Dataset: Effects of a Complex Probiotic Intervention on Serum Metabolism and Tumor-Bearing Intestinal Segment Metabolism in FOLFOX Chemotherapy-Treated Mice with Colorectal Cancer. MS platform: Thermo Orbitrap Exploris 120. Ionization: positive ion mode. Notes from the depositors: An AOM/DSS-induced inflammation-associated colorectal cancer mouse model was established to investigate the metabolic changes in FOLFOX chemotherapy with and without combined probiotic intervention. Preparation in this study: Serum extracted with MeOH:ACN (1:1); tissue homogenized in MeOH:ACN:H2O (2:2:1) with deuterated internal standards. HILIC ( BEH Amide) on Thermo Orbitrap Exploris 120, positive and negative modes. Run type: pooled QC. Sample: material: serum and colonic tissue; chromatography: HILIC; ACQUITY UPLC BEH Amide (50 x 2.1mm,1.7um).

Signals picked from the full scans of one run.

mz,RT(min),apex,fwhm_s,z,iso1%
482.294,0.71,2.2e5,8,-,-
411.322,0.71,2.1e5,10,-,-
554.176,0.71,2.0e5,20,-,-
339.289,0.71,1.8e5,9,-,-
249.185,0.71,1.5e5,5,-,-
273.189,0.71,1.2e5,6,-,-
125.071,0.72,9.1e5,37,-,-
252.159,0.72,3.3e5,7,-,-
242.113,0.72,2.5e5,3,-,-
174.079,0.72,2.3e5,13,-,-
144.102,0.72,1.6e5,14,-,-
704.487,0.72,1.6e5,7,-,-
394.295,0.72,1.6e5,3,-,-
401.262,0.72,1.5e5,7,-,-
226.180,0.73,2.4e6,4,1,15
244.191,0.73,2.3e6,4,1,14
266.173,0.73,8.5e5,3,-,-
158.060,0.73,7.2e5,28,-,-
500.304,0.73,7.1e5,10,-,-
178.071,0.73,6.8e5,31,-,-
300.290,0.73,6.3e5,4,1,20
122.081,0.73,6.2e5,32,-,-
246.134,0.73,5.7e5,7,-,-
198.185,0.73,4.7e5,5,-,-
170.071,0.73,4.4e5,32,-,-
85.076,0.73,4.1e5,27,-,-
149.071,0.73,3.5e5,25,-,-
219.096,0.73,3.1e5,22,-,-
881.505,0.73,3.1e5,8,1,52
207.076,0.73,2.9e5,17,-,-
118.086,0.73,2.7e5,35,-,-
135.044,0.73,2.6e5,27,-,-
712.454,0.73,2.5e5,6,1,50
464.283,0.73,2.4e5,11,-,-
517.331,0.73,2.3e5,11,-,-
191.023,0.73,2.3e5,5,-,-
234.149,0.73,2.0e5,4,-,-
199.180,0.73,1.9e5,38,-,-
465.286,0.73,1.9e5,10,-,-
208.133,0.73,1.8e5,5,-,-
371.101,0.73,1.7e5,15,-,-
409.307,0.73,1.6e5,13,-,-
126.055,0.73,1.6e5,29,-,-
909.533,0.73,1.6e5,9,-,-
167.074,0.73,1.2e5,3,-,-
88.022,0.73,1.2e5,29,-,-
525.375,0.73,1.2e5,17,-,-
96.044,0.73,1.2e5,27,-,-
110.071,0.74,5.6e5,19,-,-
130.086,0.74,5.5e5,9,-,-
180.175,0.74,4.9e5,4,-,-
511.303,0.74,4.7e5,15,1,28
140.082,0.74,4.0e5,5,-,-
154.053,0.74,3.7e5,4,-,-
493.293,0.74,3.2e5,15,-,-
72.081,0.74,2.8e5,35,-,-
147.055,0.74,2.7e5,27,-,-
101.071,0.74,2.6e5,32,-,-
289.248,0.74,2.3e5,3,-,-
475.283,0.74,2.1e5,9,-,-
106.040,0.74,2.1e5,28,-,-
282.147,0.74,2.1e5,3,-,-
174.128,0.74,1.7e5,43,-,-
228.123,0.74,1.7e5,5,-,-
544.340,0.74,1.6e5,21,-,-
776.232,0.74,1.5e5,9,-,-
325.104,0.74,1.5e5,3,-,-
521.420,0.74,1.3e5,3,-,-
176.090,0.74,1.3e5,9,-,-
130.050,0.74,1.3e5,25,-,-
702.470,0.74,1.2e5,5,-,-
555.176,0.74,1.2e5,19,-,-
181.108,0.74,1.2e5,6,-,-
536.166,0.74,1.2e5,27,-,-
171.092,0.75,8.5e5,17,-,-
167.093,0.75,7.3e5,5,-,-
122.071,0.75,5.0e5,22,-,-
509.288,0.75,5.0e5,17,-,-
90.091,0.75,4.9e5,48,-,-
777.583,0.75,4.4e5,8,-,-
491.277,0.75,3.1e5,17,-,-
628.194,0.75,2.6e5,16,-,-
770.482,0.75,2.5e5,12,1,49
251.077,0.75,2.2e5,4,-,-
303.124,0.75,1.4e5,16,-,-
137.046,0.75,1.3e5,3,-,-
472.218,0.75,1.3e5,7,-,-
223.169,0.75,1.3e5,11,-,-
700.455,0.75,1.2e5,11,-,-
423.276,0.75,1.2e5,8,-,-
304.108,0.75,1.1e5,26,-,-
251.175,0.75,9.3e4,4,-,-
272.186,0.76,6.4e5,11,-,-
678.470,0.76,4.9e5,15,1,37
177.066,0.76,4.2e5,31,-,-
181.097,0.76,4.0e5,5,-,-
97.040,0.76,3.7e5,29,-,-
130.065,0.76,3.3e5,34,-,-
307.108,0.76,3.2e5,29,-,-
286.101,0.76,3.1e5,9,-,-
148.060,0.76,2.8e5,30,-,-
84.044,0.76,2.6e5,33,-,-
137.071,0.76,2.5e5,13,-,-
189.066,0.76,2.3e5,32,-,-
344.316,0.76,2.1e5,4,-,-
85.028,0.76,2.1e5,31,-,-
102.091,0.76,2.0e5,33,-,-
219.077,0.76,2.0e5,29,-,-
246.097,0.76,1.9e5,5,-,-
791.564,0.76,1.7e5,9,-,-
270.113,0.76,1.4e5,26,-,-
143.034,0.76,1.4e5,14,-,-
443.272,0.76,1.2e5,7,-,-
473.266,0.76,1.0e5,15,-,-
120.081,0.76,9.1e4,3,-,-
218.092,0.77,2.3e6,25,-,-
88.076,0.77,1.3e6,31,-,-
146.060,0.77,4.0e5,27,-,-
245.095,0.77,3.6e5,4,-,-
306.124,0.77,2.3e5,29,-,-
121.032,0.77,2.1e5,11,-,-
102.055,0.77,1.9e5,30,-,-
166.050,0.77,1.7e5,9,-,-
385.306,0.77,1.6e5,17,-,-
522.286,0.77,1.5e5,9,-,-
72.044,0.77,1.5e5,7,-,-
211.119,0.77,1.5e5,4,-,-
690.470,0.77,1.5e5,9,-,-
390.156,0.77,1.3e5,22,-,-
291.080,0.77,1.3e5,4,-,-
246.243,0.77,1.0e5,4,-,-
704.213,0.77,9.5e4,6,-,-
142.050,0.77,8.8e4,21,-,-
242.175,0.78,6.1e5,7,1,15
339.214,0.78,2.2e5,7,-,-
282.120,0.78,1.9e5,5,-,-
190.032,0.78,1.1e5,3,-,-
176.071,0.78,1.0e5,5,-,-
209.074,0.80,2.0e6,5,1,10
289.031,0.80,7.3e5,5,-,-
311.013,0.80,5.2e5,5,-,-
326.987,0.80,4.7e5,5,-,-
139.050,0.80,3.4e5,5,-,-
221.092,0.80,3.3e5,15,-,-
372.274,0.80,2.8e5,8,-,-
533.286,0.80,1.9e5,16,-,-
291.113,0.80,1.6e5,27,-,-
204.065,0.80,1.6e5,4,-,-
232.118,0.80,1.6e5,5,-,-
686.439,0.80,1.1e5,9,-,-
348.969,0.80,1.1e5,3,-,-
445.289,0.80,1.0e5,8,-,-
355.188,0.80,9.6e4,5,-,-
142.123,0.80,8.6e4,21,-,-
173.067,0.81,3.7e5,6,-,-
308.140,0.81,2.2e5,5,-,-
416.301,0.81,1.9e5,10,-,-
447.311,0.81,1.8e5,4,-,-
260.186,0.81,1.3e5,3,-,-
438.379,0.81,1.3e5,51,-,-
148.961,0.81,1.1e5,11,-,-
193.046,0.81,7.9e4,7,-,-
186.222,0.82,9.8e5,75,-,-
130.061,0.82,1.3e5,9,-,-
294.170,0.82,1.2e5,3,-,-
152.071,0.82,1.2e5,23,-,-
179.064,0.82,6.3e4,8,-,-
393.225,0.83,4.7e5,11,-,-
301.216,0.83,1.9e5,8,-,-
388.269,0.83,9.5e4,7,-,-
139.112,0.83,9.3e4,3,-,-
541.449,0.83,6.1e4,4,-,-
202.217,0.84,5.5e5,7,-,-
319.227,0.84,2.3e5,8,-,-
377.230,0.84,2.1e5,10,-,-
519.404,0.84,2.0e5,4,-,-
393.204,0.84,1.6e5,7,-,-
402.358,0.84,1.6e5,4,-,-
351.216,0.84,1.2e5,19,-,-
227.994,0.84,1.0e5,13,-,-
123.941,0.84,9.0e4,5,-,-
417.118,0.84,8.6e4,4,-,-
253.143,0.84,8.5e4,7,-,-
156.138,0.84,7.8e4,19,-,-
521.420,0.84,7.3e4,3,-,-
110.060,0.84,6.3e4,14,-,-
197.065,0.85,1.4e6,5,-,-
175.083,0.85,1.2e6,5,-,-
103.050,0.85,4.7e5,5,-,-
237.149,0.85,3.7e5,9,-,-
213.039,0.85,3.7e5,6,-,-
146.980,0.85,3.6e5,27,-,-
115.050,0.85,2.0e5,5,-,-
257.059,0.85,2.0e5,5,-,-
180.088,0.85,1.9e5,5,-,-
132.987,0.85,1.4e5,8,-,-
139.123,0.85,1.1e5,31,-,-
142.061,0.85,1.1e5,5,-,-
167.997,0.85,9.0e4,5,-,-
831.569,0.85,6.5e4,5,-,-
144.982,0.86,8.1e5,27,-,-
344.228,0.86,2.5e5,43,-,-
235.119,0.86,2.1e5,7,-,-
85.040,0.86,1.8e5,5,-,-
209.023,0.86,1.6e5,10,-,-
312.217,0.86,1.4e5,13,-,-
289.183,0.86,1.3e5,11,-,-
758.604,0.87,2.6e5,9,-,-
676.455,0.87,2.4e5,15,1,34
246.170,0.87,1.3e5,3,-,-
88.039,0.87,1.3e5,5,-,-
326.081,0.87,1.1e5,7,-,-
203.220,0.87,7.8e4,5,-,-
238.155,0.87,7.6e4,7,-,-
191.077,0.88,3.2e5,5,-,-
750.565,0.88,1.7e5,13,1,42
143.082,0.88,1.5e5,15,-,-
148.072,0.88,1.5e5,3,-,-
311.183,0.88,1.4e5,3,-,-
549.260,0.88,7.7e4,6,-,-
664.455,0.88,7.3e4,9,-,-
675.443,0.88,6.7e4,7,-,-
907.527,0.88,6.5e4,5,-,-
213.059,0.90,1.2e6,5,1,8
229.033,0.90,4.6e5,5,-,-
154.098,0.90,4.5e5,7,-,-
353.231,0.90,1.7e5,16,-,-
239.164,0.90,1.5e5,5,-,-
293.113,0.90,1.4e5,3,-,-
175.050,0.90,1.4e5,29,-,-
394.228,0.90,1.2e5,9,-,-
391.209,0.90,1.2e5,15,-,-
531.307,0.90,8.5e4,17,-,-
323.183,0.90,7.5e4,3,-,-
309.123,0.90,7.5e4,16,-,-
125.107,0.90,7.3e4,19,-,-
253.064,0.90,6.4e4,3,-,-
531.270,0.91,1.7e5,17,-,-
258.108,0.91,1.4e5,6,-,-
407.183,0.91,1.3e5,11,-,-
243.010,0.91,1.2e5,6,-,-
279.232,0.91,9.0e4,11,-,-
410.202,0.91,8.8e4,8,-,-
492.280,0.91,8.3e4,5,-,-
688.396,0.91,7.7e4,7,-,-
827.567,0.91,7.3e4,5,-,-
457.023,0.92,9.1e5,6,1,14
650.440,0.92,7.3e5,17,1,38
137.046,0.92,7.0e5,6,-,-
441.049,0.92,6.7e5,6,1,14
120.066,0.92,6.2e5,29,-,-
220.108,0.92,3.6e5,35,-,-
258.984,0.92,3.2e5,7,-,-
472.997,0.92,2.5e5,5,-,-
329.140,0.92,1.8e5,23,-,-
300.253,0.92,1.6e5,5,-,-
674.439,0.92,1.5e5,16,-,-
547.244,0.92,1.0e5,17,-,-
679.261,0.92,8.6e4,9,-,-
636.315,0.92,7.4e4,14,-,-
130.159,0.93,1.2e6,5,-,-
145.076,0.93,9.4e5,5,-,-
222.058,0.93,6.4e5,6,1,12
274.958,0.93,2.5e5,7,-,-
672.422,0.93,1.4e5,10,-,-
289.064,0.93,1.3e5,13,-,-
596.416,0.93,1.3e5,18,-,-
103.039,0.93,1.2e5,23,-,-
215.064,0.93,7.4e4,12,-,-
601.277,0.93,7.3e4,13,-,-
725.562,0.93,7.1e4,8,-,-
204.048,0.93,7.1e4,4,-,-
199.108,0.93,6.6e4,12,-,-
662.439,0.93,6.5e4,8,-,-
142.086,0.93,6.3e4,13,-,-
375.098,0.93,6.2e4,5,-,-
359.124,0.93,5.9e4,6,-,-
90.055,0.94,3.0e5,33,-,-
479.005,0.94,1.1e5,5,-,-
494.979,0.94,9.2e4,5,-,-
139.042,0.94,8.9e4,5,-,-
369.204,0.94,7.8e4,4,-,-
309.095,0.95,2.3e5,5,-,-
325.069,0.95,1.4e5,5,-,-
174.066,0.95,1.3e5,26,-,-
184.003,0.95,1.2e5,19,-,-
292.158,0.95,9.2e4,20,-,-
107.049,0.95,8.9e4,15,-,-
70.029,0.95,8.6e4,19,-,-
430.377,0.95,8.0e4,15,-,-
187.071,0.95,6.6e4,14,-,-
321.060,0.96,8.5e5,7,1,10
283.104,0.96,7.0e5,6,1,10
305.085,0.96,5.6e5,7,1,14
191.082,0.96,5.3e5,29,-,-
194.139,0.96,1.1e5,3,-,-
500.189,0.96,8.0e4,5,-,-
180.102,0.96,7.1e4,7,-,-
687.202,0.96,6.9e4,12,-,-
545.036,0.96,6.7e4,8,-,-
139.988,0.96,6.4e4,11,-,-
239.149,0.96,5.9e4,9,-,-
151.062,0.97,1.0e6,5,1,7
186.076,0.97,5.0e5,5,-,-
218.212,0.97,1.7e5,6,-,-
226.069,0.97,1.6e5,5,-,-
453.344,0.97,1.5e5,11,-,-
425.158,0.97,9.5e4,5,-,-
409.183,0.97,8.8e4,6,-,-
98.060,0.97,8.1e4,7,-,-
431.265,0.97,7.7e4,5,-,-
389.258,0.97,7.5e4,18,-,-
138.055,0.98,4.9e5,5,-,-
543.038,0.98,1.1e5,13,-,-
114.091,1.00,4.9e5,27,-,-
512.468,1.01,1.9e5,13,-,-
98.975,1.01,1.2e5,21,-,-
386.200,1.01,1.2e5,10,-,-
379.223,1.01,8.5e4,13,-,-
282.191,1.01,7.6e4,7,-,-
172.153,1.01,6.9e4,11,-,-
140.002,1.02,6.3e5,25,-,-
375.130,1.02,2.7e5,8,-,-
517.204,1.02,1.7e5,3,-,-
146.081,1.02,7.0e4,9,-,-
541.450,1.02,5.8e4,5,-,-
176.071,1.03,1.4e6,5,1,11
233.092,1.03,2.5e5,31,-,-
257.090,1.03,2.4e5,7,-,-
158.013,1.03,2.3e5,26,-,-
273.064,1.03,2.1e5,7,-,-
200.997,1.03,1.6e5,26,-,-
206.081,1.03,1.5e5,5,-,-
234.101,1.03,1.2e5,5,-,-
418.165,1.03,7.4e4,3,-,-
217.097,1.03,7.0e4,3,-,-
106.032,1.03,6.6e4,9,-,-
222.020,1.04,8.3e5,6,-,-
206.046,1.04,7.1e5,6,-,-
181.028,1.04,3.5e5,26,-,-
199.999,1.04,2.7e5,13,-,-
104.107,1.04,2.5e5,9,-,-
107.967,1.04,1.3e5,9,-,-
123.941,1.04,9.1e4,7,-,-
513.471,1.04,8.7e4,8,-,-
469.206,1.04,8.0e4,3,-,-
104.992,1.04,7.6e4,7,-,-
224.018,1.04,7.6e4,5,-,-
139.915,1.05,1.7e5,10,-,-
277.068,1.05,1.5e5,6,-,-
165.051,1.06,2.1e5,23,-,-
252.003,1.06,2.0e5,4,-,-
158.973,1.06,1.5e5,13,-,-
142.035,1.06,9.6e4,14,-,-
293.030,1.06,9.3e4,4,-,-
157.975,1.06,8.2e4,14,-,-
311.074,1.06,8.1e4,3,-,-
782.607,1.06,7.2e4,9,-,-
219.174,1.06,7.1e4,18,-,-
127.039,1.06,6.9e4,5,-,-
175.985,1.06,6.8e4,9,-,-
89.079,1.06,6.1e4,5,-,-
174.185,1.07,1.2e6,5,1,11
160.060,1.07,3.0e5,29,-,-
89.071,1.07,1.2e5,27,-,-
176.983,1.07,6.1e4,8,-,-
249.028,1.09,3.6e5,5,-,-
100.076,1.09,2.1e5,37,-,-
375.037,1.09,1.4e5,3,-,-
510.452,1.10,1.3e5,10,-,-
131.082,1.10,1.0e5,21,-,-
527.435,1.10,7.8e4,18,-,-
636.423,1.10,7.6e4,10,-,-
759.223,1.10,6.7e4,16,-,-
289.091,1.10,6.5e4,3,-,-
111.055,1.11,3.1e6,12,-,-
324.059,1.11,2.0e6,3,1,12
136.062,1.11,6.7e5,6,-,-
416.301,1.11,5.7e5,4,1,22
127.098,1.11,4.6e5,13,-,-
409.199,1.11,4.3e5,5,1,22
140.118,1.11,4.0e5,33,-,-
554.324,1.11,3.7e5,7,1,33
243.097,1.11,3.5e5,6,-,-
829.619,1.11,2.7e5,7,1,46
186.066,1.11,1.9e5,31,-,-
188.082,1.11,1.9e5,31,-,-
331.205,1.11,1.4e5,9,-,-
845.593,1.11,1.4e5,9,-,-
827.607,1.11,1.3e5,7,1,70
213.077,1.11,1.2e5,21,-,-
300.144,1.11,1.1e5,5,-,-
847.607,1.11,1.1e5,6,-,-
452.287,1.11,1.0e5,3,-,-
253.141,1.11,1.0e5,5,-,-
163.050,1.11,8.7e4,10,-,-
851.639,1.11,8.4e4,15,-,-
276.196,1.11,6.8e4,5,-,-
129.066,1.12,1.1e6,25,-,-
308.085,1.12,9.9e5,3,-,-
